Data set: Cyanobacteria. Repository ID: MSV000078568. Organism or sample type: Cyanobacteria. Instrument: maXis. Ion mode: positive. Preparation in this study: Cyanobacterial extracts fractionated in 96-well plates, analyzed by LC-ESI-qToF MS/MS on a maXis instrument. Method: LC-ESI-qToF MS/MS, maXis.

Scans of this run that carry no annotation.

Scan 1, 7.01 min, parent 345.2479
strong (>30%): 147.117 181.155 193.083 245.228 263.237 281.249 282.249 299.261 305.249 327.285
medium (5-30%): 91.055 123.117 155.140 343.217

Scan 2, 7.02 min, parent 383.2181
strong (>30%): 347.229 348.234
medium (5-30%): 105.069 151.115 171.061 179.059 199.149 211.138 241.147 257.153 278.225 317.211 365.201 383.213

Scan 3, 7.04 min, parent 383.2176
strong (>30%): 347.230 348.233
medium (5-30%): 145.101 191.085 261.188 317.206 339.194 339.271 349.222 349.252 350.733 351.278 360.189 383.215

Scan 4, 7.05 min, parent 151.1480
strong (>30%): 135.104
medium (5-30%): 75.040 120.079 121.080 134.096 135.012 135.037 136.106 137.110 147.003 149.026

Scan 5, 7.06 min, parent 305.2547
strong (>30%): 105.075 107.085 121.102 135.120 175.147 176.153 242.204 259.207 287.236 303.224
medium (5-30%): 91.068 163.150 224.049 241.196

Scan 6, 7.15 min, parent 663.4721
strong (>30%): 341.209 345.202 345.239
medium (5-30%): 109.075 187.115 317.212 342.209 343.215 346.210 347.272 369.242 427.271 661.267 661.395

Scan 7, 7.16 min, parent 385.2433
strong (>30%): 298.188 347.230 348.234
medium (5-30%): 170.114 181.078 201.088 257.152 257.177 258.151 299.193 309.219 325.219 367.231 383.218

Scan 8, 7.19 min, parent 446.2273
strong (>30%): 132.990 145.010 235.141 269.150 285.108 309.175 323.217 357.197 359.152 369.242 403.273 443.337 444.155 444.336

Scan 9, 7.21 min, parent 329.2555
strong (>30%): 117.069 131.085 157.100 159.117 169.101 239.178 265.192 283.206 327.194 327.231
medium (5-30%): 173.132 197.129 199.147 241.193

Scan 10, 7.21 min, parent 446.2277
strong (>30%): 129.097 158.961 183.090 189.066 199.078 223.150 235.070 235.140 269.032 274.147 289.079 369.250 414.682 420.173

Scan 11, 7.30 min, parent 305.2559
strong (>30%): 175.148 241.197 259.205 303.231
medium (5-30%): 105.070 131.085 133.104 149.138 159.117 171.115 203.184 217.194 239.177 249.181

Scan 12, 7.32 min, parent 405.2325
strong (>30%): 337.236
medium (5-30%): 151.110 160.034 203.141 222.160 263.161 274.203 281.202 319.214 321.237 338.237 359.214 362.262 403.244

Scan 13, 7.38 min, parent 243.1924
strong (>30%): 171.091 186.115 200.130 201.138 213.138 228.163
medium (5-30%): 158.086 170.084 172.098 185.108 187.117 214.143 227.154 229.168

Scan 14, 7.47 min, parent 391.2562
strong (>30%): 131.087 139.000 167.076 182.082 193.079 205.170 247.145 277.217 299.188 310.213 320.070 329.178 335.247 389.267

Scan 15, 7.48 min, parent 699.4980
strong (>30%): 233.114 361.235 362.236
medium (5-30%): 192.112 221.119 234.117 273.144 343.224 365.277 385.232
weak (<5%): 179.064 207.098 319.220 363.242

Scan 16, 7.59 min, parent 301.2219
strong (>30%): 95.083 119.094 121.097 122.102 123.115 135.115 179.107 253.252
medium (5-30%): 133.068 156.066 161.134 245.227 253.177 298.230

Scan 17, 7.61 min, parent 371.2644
strong (>30%): 309.219
medium (5-30%): 149.126 157.006 159.972 205.089 245.276 287.272 301.219 305.259 310.225 319.164 355.245 368.230 369.239

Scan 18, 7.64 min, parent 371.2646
strong (>30%): 309.219
medium (5-30%): 143.081 149.134 171.115 185.130 278.171 310.223 311.229 369.242
weak (<5%): 119.086 121.101 155.093 189.167 324.700

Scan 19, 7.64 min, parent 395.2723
strong (>30%): 231.180 235.132 311.196 361.260 393.211
medium (5-30%): 163.143 193.120 207.142 240.155 265.135 310.316 345.244 351.315 363.253

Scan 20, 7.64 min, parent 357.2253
strong (>30%): 321.242
medium (5-30%): 91.055 107.083 117.077 143.088 161.103 175.067 213.162 243.196 277.219 322.244 333.165 355.197 355.223

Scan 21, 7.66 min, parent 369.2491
strong (>30%): 309.219
medium (5-30%): 145.110 147.080 149.131 171.119 173.127 183.117 269.237 310.181 310.223 311.221 329.239 353.244 367.224

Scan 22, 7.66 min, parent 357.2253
strong (>30%): 321.240
medium (5-30%): 167.048 169.099 188.156 227.174 259.157 278.255 301.302 307.208 313.195 322.247 323.245 355.272 355.327

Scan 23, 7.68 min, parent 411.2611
strong (>30%): 203.103 323.202 324.207 365.209 393.240
medium (5-30%): 163.075 283.163 295.169 303.232 325.215 333.190 341.208 366.214 383.221

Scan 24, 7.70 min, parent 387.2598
strong (>30%): 213.125 300.205 341.210 342.210 385.235
medium (5-30%): 147.075 221.117 259.164 261.150 317.211 329.209 343.213 369.241 383.253

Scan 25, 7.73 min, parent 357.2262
strong (>30%): 321.241 355.294
medium (5-30%): 131.085 133.098 195.121 199.146 255.243 309.252 322.241 327.302 329.280 355.169 355.215 355.252

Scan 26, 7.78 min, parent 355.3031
strong (>30%): 103.052 129.068 131.083 151.081 171.114 173.128 174.081 197.127 309.262 312.735 321.235 327.303 341.242 353.305

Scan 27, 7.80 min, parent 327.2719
strong (>30%): 253.227 327.267
medium (5-30%): 129.072 143.088 155.084 171.115 199.110 210.220 225.236 254.232 255.229 283.204 285.271
weak (<5%): 213.167

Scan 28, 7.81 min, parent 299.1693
strong (>30%): 141.131 180.091 209.191 223.145 235.178 251.193 251.217 252.208 255.241 257.189 259.202 273.251 279.218 283.202

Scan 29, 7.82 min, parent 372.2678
strong (>30%): 117.077 182.190 227.211 271.202 299.234 300.243 301.248
medium (5-30%): 171.803 186.091 248.172 293.173 293.211 325.218 344.746

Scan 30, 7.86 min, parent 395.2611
strong (>30%): 393.238
medium (5-30%): 235.135 265.141 285.055 296.192 297.119 308.142 308.723 309.158 347.206 348.219 351.256 357.144 393.107
